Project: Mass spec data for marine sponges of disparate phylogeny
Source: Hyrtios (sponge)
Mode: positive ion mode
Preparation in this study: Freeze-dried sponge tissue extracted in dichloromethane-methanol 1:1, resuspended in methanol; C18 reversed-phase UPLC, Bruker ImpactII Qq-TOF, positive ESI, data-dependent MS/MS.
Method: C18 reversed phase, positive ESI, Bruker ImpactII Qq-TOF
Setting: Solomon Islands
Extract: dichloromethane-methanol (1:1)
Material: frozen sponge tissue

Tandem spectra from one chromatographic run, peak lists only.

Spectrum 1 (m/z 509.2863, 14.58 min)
1. 85.028 ... 22
2. 95.086 ... 18
3. 109.100 ... 21
4. 184.072 ... 21
5. 191.179 ... 36
6. 206.117 ... 23
7. 208.134 ... 37
8. 351.266 ... 20
9. 369.277 ... 18
10. 391.262 ... 71
11. 440.316 ... 58
12. 451.283 ... 55
13. 506.359 ... 18
14. 509.287 ... 999

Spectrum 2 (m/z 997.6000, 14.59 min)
1. 83.010 ... 31
2. 191.179 ... 20
3. 351.268 ... 48
4. 352.273 ... 16
5. 367.263 ... 12
6. 368.268 ... 10
7. 369.279 ... 111
8. 370.282 ... 34
9. 391.261 ... 214
10. 392.264 ... 51
11. 401.305 ... 11
12. 409.272 ... 28
13. 451.282 ... 73
14. 452.286 ... 23
15. 504.333 ... 18
16. 505.336 ... 18
17. 506.359 ... 24
18. 507.362 ... 14
19. 509.288 ... 999
20. 510.291 ... 315
21. 511.303 ... 692
22. 512.307 ... 192
23. 513.316 ... 54
24. 514.320 ... 10
25. 538.387 ... 21
26. 995.591 ... 14
27. 997.603 ... 28

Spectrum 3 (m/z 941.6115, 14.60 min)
1. 83.010 ... 36
2. 191.179 ... 57
3. 351.269 ... 80
4. 369.279 ... 178
5. 370.283 ... 50
6. 391.261 ... 242
7. 392.264 ... 46
8. 401.305 ... 159
9. 402.309 ... 64
10. 423.287 ... 49
11. 438.300 ... 113
12. 439.304 ... 34
13. 451.282 ... 134
14. 452.286 ... 44
15. 453.299 ... 52
16. 455.314 ... 825
17. 456.317 ... 230
18. 483.309 ... 65
19. 506.359 ... 34
20. 509.288 ... 999
21. 510.291 ... 310
22. 511.303 ... 702
23. 512.307 ... 177
24. 513.317 ... 40
25. 863.595 ... 249
26. 864.599 ... 183
27. 865.606 ... 75
28. 941.612 ... 49

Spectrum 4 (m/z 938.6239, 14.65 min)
1. 191.179 ... 87
2. 351.268 ... 46
3. 369.279 ... 118
4. 370.281 ... 32
5. 391.261 ... 112
6. 401.304 ... 101
7. 402.308 ... 35
8. 429.299 ... 23
9. 438.300 ... 389
10. 439.304 ... 110
11. 440.312 ... 30
12. 449.267 ... 23
13. 451.282 ... 96
14. 452.286 ... 26
15. 453.296 ... 30
16. 455.314 ... 107
17. 504.331 ... 25
18. 506.361 ... 36
19. 509.287 ... 385
20. 510.290 ... 100
21. 511.303 ... 308
22. 512.306 ... 71
23. 845.585 ... 42
24. 846.586 ... 25
25. 863.594 ... 999
26. 864.597 ... 615
27. 865.601 ... 181
28. 866.604 ... 34

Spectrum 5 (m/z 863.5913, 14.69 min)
1. 184.073 ... 89
2. 191.179 ... 152
3. 420.290 ... 46
4. 438.300 ... 778
5. 439.304 ... 238
6. 440.313 ... 85
7. 845.583 ... 42
8. 846.588 ... 42
9. 861.579 ... 136
10. 863.594 ... 999

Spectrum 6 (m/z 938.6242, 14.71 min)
1. 191.179 ... 72
2. 351.267 ... 17
3. 369.279 ... 41
4. 370.281 ... 12
5. 391.261 ... 48
6. 401.305 ... 21
7. 420.289 ... 12
8. 438.299 ... 354
9. 439.303 ... 94
10. 440.312 ... 31
11. 449.266 ... 12
12. 451.282 ... 34
13. 453.297 ... 14
14. 455.315 ... 22
15. 488.372 ... 52
16. 489.377 ... 27
17. 509.287 ... 115
18. 510.291 ... 28
19. 511.302 ... 165
20. 512.307 ... 33
21. 601.362 ... 24
22. 657.388 ... 27
23. 845.582 ... 53
24. 846.587 ... 28
25. 863.593 ... 999
26. 864.597 ... 625
27. 865.600 ... 190
28. 866.605 ... 36

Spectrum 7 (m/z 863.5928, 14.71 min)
1. 184.073 ... 81
2. 191.179 ... 170
3. 415.282 ... 53
4. 420.289 ... 53
5. 438.300 ... 738
6. 439.303 ... 201
7. 440.311 ... 93
8. 845.583 ... 50
9. 861.577 ... 135
10. 863.593 ... 999

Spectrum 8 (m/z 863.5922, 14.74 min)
1. 184.073 ... 130
2. 191.179 ... 199
3. 369.279 ... 62
4. 420.290 ... 53
5. 438.299 ... 722
6. 439.303 ... 233
7. 440.311 ... 90
8. 447.312 ... 56
9. 861.578 ... 175
10. 863.593 ... 999

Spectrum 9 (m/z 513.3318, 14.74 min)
1. 95.085 ... 22
2. 109.101 ... 24
3. 121.101 ... 19
4. 135.116 ... 23
5. 137.131 ... 25
6. 191.179 ... 81
7. 208.132 ... 50
8. 274.179 ... 34
9. 391.261 ... 57
10. 396.290 ... 49
11. 438.299 ... 32
12. 440.315 ... 448
13. 441.319 ... 133
14. 451.282 ... 47
15. 452.352 ... 999
16. 453.355 ... 82
17. 466.367 ... 32
18. 484.378 ... 214
19. 485.382 ... 28
20. 510.291 ... 37
21. 510.355 ... 22
22. 511.301 ... 91
23. 513.331 ... 59

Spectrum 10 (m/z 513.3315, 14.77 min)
1. 95.085 ... 24
2. 105.069 ... 24
3. 137.132 ... 26
4. 191.179 ... 75
5. 208.133 ... 47
6. 391.261 ... 78
7. 392.264 ... 24
8. 396.289 ... 78
9. 438.301 ... 37
10. 440.316 ... 507
11. 441.319 ... 145
12. 442.321 ... 28
13. 451.283 ... 44
14. 452.352 ... 999
15. 453.355 ... 90
16. 454.312 ... 30
17. 466.369 ... 28
18. 469.293 ... 29
19. 484.378 ... 228
20. 485.379 ... 30
21. 510.291 ... 29
22. 510.357 ... 24
23. 511.304 ... 79
24. 513.331 ... 94

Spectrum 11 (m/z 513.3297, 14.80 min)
1. 95.085 ... 32
2. 109.100 ... 30
3. 135.115 ... 29
4. 137.131 ... 29
5. 191.179 ... 104
6. 208.134 ... 74
7. 391.262 ... 68
8. 396.290 ... 55
9. 438.302 ... 33
10. 440.316 ... 563
11. 441.319 ... 151
12. 451.284 ... 48
13. 452.353 ... 999
14. 453.357 ... 91
15. 466.370 ... 30
16. 484.379 ... 242
17. 510.291 ... 31
18. 511.303 ... 107
19. 513.332 ... 89

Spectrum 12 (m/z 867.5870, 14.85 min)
1. 121.101 ... 31
2. 184.074 ... 43
3. 191.179 ... 129
4. 245.226 ... 105
5. 259.242 ... 58
6. 311.236 ... 38
7. 369.278 ... 25
8. 386.269 ... 35
9. 409.270 ... 32
10. 438.301 ... 85
11. 439.303 ... 39
12. 440.314 ... 23
13. 481.293 ... 48
14. 502.332 ... 63
15. 605.360 ... 106
16. 606.363 ... 39
17. 643.374 ... 21
18. 645.391 ... 46
19. 657.392 ... 32
20. 713.452 ... 20
21. 849.579 ... 473
22. 850.581 ... 285
23. 851.583 ... 81
24. 852.586 ... 20
25. 863.592 ... 95
26. 864.597 ... 105
27. 865.602 ... 66
28. 867.590 ... 999

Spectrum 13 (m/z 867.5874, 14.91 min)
1. 121.101 ... 26
2. 184.074 ... 55
3. 191.179 ... 134
4. 245.227 ... 94
5. 259.243 ... 61
6. 311.238 ... 26
7. 369.281 ... 44
8. 426.300 ... 31
9. 438.301 ... 148
10. 439.304 ... 67
11. 451.284 ... 41
12. 502.332 ... 57
13. 605.361 ... 105
14. 606.364 ... 39
15. 645.392 ... 39
16. 657.393 ... 30
17. 849.581 ... 430
18. 850.584 ... 277
19. 851.587 ... 73
20. 863.596 ... 104
21. 864.600 ... 109
22. 865.604 ... 63
23. 867.591 ... 999

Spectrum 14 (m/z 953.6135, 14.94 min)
1. 191.179 ... 12
2. 351.269 ... 21
3. 369.278 ... 75
4. 370.282 ... 45
5. 391.261 ... 104
6. 392.264 ... 26
7. 409.272 ... 15
8. 429.298 ... 13
9. 438.301 ... 12
10. 451.282 ... 999
11. 452.285 ... 286
12. 452.351 ... 11
13. 453.288 ... 44
14. 464.314 ... 13
15. 469.293 ... 28
16. 502.389 ... 39
17. 503.393 ... 45
18. 504.395 ... 12
19. 524.335 ... 195
20. 525.320 ... 232
21. 526.325 ... 66
22. 527.327 ... 13
23. 863.596 ... 25
24. 864.599 ... 17
25. 953.616 ... 78

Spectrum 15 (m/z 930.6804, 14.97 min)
1. 365.248 ... 14
2. 369.279 ... 40
3. 370.282 ... 12
4. 383.259 ... 15
5. 415.284 ... 21
6. 429.299 ... 11
7. 452.352 ... 194
8. 453.355 ... 61
9. 481.368 ... 11
10. 484.379 ... 22
11. 499.341 ... 10
12. 502.389 ... 999
13. 503.392 ... 326
14. 504.332 ... 16
15. 504.395 ... 55
16. 930.681 ... 12

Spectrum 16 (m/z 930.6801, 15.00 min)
1. 365.248 ... 17
2. 369.278 ... 40
3. 383.258 ... 18
4. 415.284 ... 26
5. 429.300 ... 10
6. 452.352 ... 157
7. 453.355 ... 49
8. 481.366 ... 18
9. 484.380 ... 21
10. 499.338 ... 13
11. 502.389 ... 999
12. 503.392 ... 328
13. 504.335 ... 16
14. 504.395 ... 55
15. 930.681 ... 14

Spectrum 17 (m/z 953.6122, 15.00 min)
1. 83.010 ... 14
2. 191.179 ... 11
3. 351.267 ... 26
4. 369.279 ... 67
5. 370.282 ... 30
6. 391.260 ... 93
7. 392.265 ... 29
8. 409.272 ... 13
9. 426.300 ... 17
10. 429.299 ... 11
11. 438.301 ... 16
12. 451.282 ... 999
13. 452.285 ... 276
14. 453.289 ... 43
15. 464.313 ... 11
16. 467.258 ... 12
17. 469.292 ... 24
18. 502.390 ... 32
19. 503.392 ... 40
20. 524.335 ... 204
21. 525.321 ... 197
22. 526.323 ... 61
23. 527.325 ... 16
24. 863.593 ... 23
25. 864.600 ... 12
26. 877.610 ... 27
27. 878.614 ... 15
28. 953.615 ... 73

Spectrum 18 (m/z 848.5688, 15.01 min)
1. 184.073 ... 98
2. 369.278 ... 54
3. 399.325 ... 26
4. 451.282 ... 66
5. 452.287 ... 24
6. 844.540 ... 25
7. 845.547 ... 34
8. 846.573 ... 30
9. 848.571 ... 999

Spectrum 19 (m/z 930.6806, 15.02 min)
1. 191.179 ... 11
2. 365.248 ... 24
3. 369.278 ... 42
4. 383.258 ... 19
5. 415.284 ... 26
6. 429.299 ... 11
7. 451.281 ... 11
8. 452.352 ... 133
9. 453.355 ... 42
10. 481.366 ... 14
11. 484.380 ... 22
12. 499.339 ... 17
13. 502.389 ... 999
14. 503.392 ... 334
15. 504.334 ... 16
16. 504.395 ... 61
17. 930.684 ... 15

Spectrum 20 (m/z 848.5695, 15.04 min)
1. 184.073 ... 95
2. 369.279 ... 38
3. 451.283 ... 68
4. 452.286 ... 22
5. 844.539 ... 19
6. 845.577 ... 25
7. 846.557 ... 20
8. 848.572 ... 999

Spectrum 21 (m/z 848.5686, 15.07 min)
1. 184.073 ... 60
2. 369.277 ... 20
3. 451.281 ... 37
4. 844.537 ... 19
5. 845.546 ... 19
6. 846.569 ... 14
7. 848.571 ... 999

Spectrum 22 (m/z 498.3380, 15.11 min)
1. 81.070 ... 115
2. 95.085 ... 232
3. 107.085 ... 113
4. 109.101 ... 212
5. 121.100 ... 126
6. 135.116 ... 105
7. 137.132 ... 193
8. 149.132 ... 155
9. 191.180 ... 309
10. 194.099 ... 191
11. 196.115 ... 212
12. 337.252 ... 127
13. 401.306 ... 104
14. 423.287 ... 280
15. 438.334 ... 240
16. 452.352 ... 311
17. 495.342 ... 104
18. 496.341 ... 125
19. 496.437 ... 172
20. 498.340 ... 999

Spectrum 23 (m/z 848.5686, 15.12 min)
1. 184.073 ... 6
2. 848.570 ... 999

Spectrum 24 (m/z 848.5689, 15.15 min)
1. 184.073 ... 6
2. 848.570 ... 999

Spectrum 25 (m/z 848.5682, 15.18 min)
1. 184.073 ... 6
2. 848.570 ... 999

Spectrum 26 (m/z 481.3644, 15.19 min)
1. 95.085 ... 48
2. 123.116 ... 40
3. 191.179 ... 51
4. 401.305 ... 84
5. 423.287 ... 131
6. 479.352 ... 40
7. 481.365 ... 999

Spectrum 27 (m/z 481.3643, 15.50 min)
1. 434.344 ... 13
2. 479.349 ... 13
3. 481.365 ... 999

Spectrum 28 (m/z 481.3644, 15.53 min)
1. 479.350 ... 16
2. 481.364 ... 999

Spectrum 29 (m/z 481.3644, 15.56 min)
1. 95.085 ... 22
2. 422.305 ... 31
3. 481.364 ... 999

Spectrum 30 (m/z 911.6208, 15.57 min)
1. 184.073 ... 14
2. 213.127 ... 19
3. 351.268 ... 159
4. 352.271 ... 51
5. 369.278 ... 11
6. 381.296 ... 23
7. 426.301 ... 11
8. 433.271 ... 337
9. 434.274 ... 99
10. 435.278 ... 11
11. 440.314 ... 11
12. 451.282 ... 96
13. 452.285 ... 21
14. 481.293 ... 23
15. 481.364 ... 21
16. 493.292 ... 317
17. 494.296 ... 92
18. 495.300 ... 17
19. 553.313 ... 999
20. 554.316 ... 326
21. 555.320 ... 56
22. 908.617 ... 11
